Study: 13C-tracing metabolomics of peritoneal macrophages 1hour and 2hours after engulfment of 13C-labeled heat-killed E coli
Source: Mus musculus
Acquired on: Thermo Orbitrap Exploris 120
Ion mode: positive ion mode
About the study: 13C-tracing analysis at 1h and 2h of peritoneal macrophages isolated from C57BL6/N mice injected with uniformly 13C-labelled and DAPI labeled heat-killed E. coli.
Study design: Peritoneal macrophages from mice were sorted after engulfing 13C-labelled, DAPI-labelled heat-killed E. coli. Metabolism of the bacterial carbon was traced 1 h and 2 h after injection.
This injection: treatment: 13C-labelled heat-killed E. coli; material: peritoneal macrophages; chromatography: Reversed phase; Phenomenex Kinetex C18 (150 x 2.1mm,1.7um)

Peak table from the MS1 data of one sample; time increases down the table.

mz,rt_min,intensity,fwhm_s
300.278,1.79,1.0e5,3
99.013,1.79,1.0e5,4
108.518,1.79,9.9e4,3
132.102,1.79,9.4e4,1
946.811,1.79,7.7e4,2
172.977,1.79,7.2e4,6
158.961,1.79,5.5e5,4
186.956,1.79,2.0e5,5
125.986,1.79,1.9e5,5
906.488,1.79,1.8e5,3
281.095,1.79,1.6e5,1
906.850,1.79,1.3e5,2
906.761,1.79,1.3e5,4
317.189,1.79,1.1e5,2
762.129,1.79,1.1e5,2
165.983,1.79,1.1e5,10
95.044,1.79,6.8e4,8
167.013,1.80,1.5e5,8
158.003,1.80,1.5e5,4
201.008,1.80,1.4e5,4
255.157,1.80,1.4e5,2
169.122,1.80,1.3e5,3
112.519,1.80,1.2e5,4
77.999,1.80,1.0e5,9
200.521,1.80,1.0e5,2
176.972,1.80,9.4e4,4
154.967,1.80,9.2e4,5
76.039,1.80,8.6e4,3
141.959,1.80,4.1e5,10
906.668,1.80,2.1e5,2
323.110,1.80,1.9e5,2
199.988,1.80,1.8e5,6
98.014,1.80,1.6e5,19
214.141,1.80,1.4e5,2
100.014,1.80,9.9e4,12
68.994,1.80,8.5e4,6
900.701,1.80,7.9e4,3
97.515,1.81,2.7e5,7
203.085,1.81,1.8e5,5
141.114,1.81,1.7e5,12
327.170,1.81,9.6e4,1
73.532,1.81,9.2e4,7
116.524,1.81,9.0e4,9
385.220,1.81,7.5e5,3
346.009,1.81,2.6e5,14
99.014,1.81,2.4e5,3
787.095,1.81,1.8e5,2
99.531,1.81,1.6e5,5
345.227,1.81,1.6e5,2
906.395,1.81,1.3e5,4
906.308,1.81,1.3e5,2
181.996,1.81,8.8e4,10
169.977,1.81,7.9e4,5
215.164,1.81,7.1e4,3
100.076,1.82,2.1e5,16
185.154,1.82,1.5e5,3
516.299,1.82,1.2e5,2
257.168,1.82,9.8e4,3
330.228,1.82,7.2e4,2
331.205,1.82,2.1e5,2
126.972,1.82,1.1e5,6
299.149,1.82,1.1e5,2
191.164,1.82,6.7e4,3
353.117,1.83,3.7e5,2
172.133,1.83,1.6e5,2
102.536,1.83,1.2e5,6
321.131,1.83,1.1e5,2
194.115,1.83,1.1e5,2
155.107,1.83,7.2e4,3
169.086,1.83,6.7e4,4
341.157,1.83,5.6e4,4
113.964,1.83,1.0e6,9
332.243,1.83,2.1e5,2
223.180,1.83,2.0e5,4
178.991,1.83,2.0e5,11
122.547,1.83,1.8e5,9
119.086,1.83,1.6e5,17
159.969,1.83,1.3e5,9
241.180,1.83,6.7e4,5
118.086,1.84,2.3e5,29
288.217,1.84,2.1e5,1
131.974,1.84,1.9e5,9
251.185,1.84,1.5e5,2
419.264,1.84,1.0e5,3
132.102,1.84,8.9e4,4
408.213,1.84,8.1e4,1
94.546,1.84,5.5e4,8
155.992,1.84,5.5e4,3
305.153,1.84,3.1e5,2
112.520,1.84,1.7e5,2
235.094,1.84,9.9e4,3
281.172,1.84,6.6e4,3
115.076,1.84,1.0e6,2
273.167,1.84,1.7e5,2
327.135,1.84,1.6e5,2
171.149,1.85,2.0e5,32
217.180,1.85,1.9e5,4
303.058,1.85,1.5e5,11
137.133,1.85,1.4e5,2
97.065,1.85,7.0e4,2
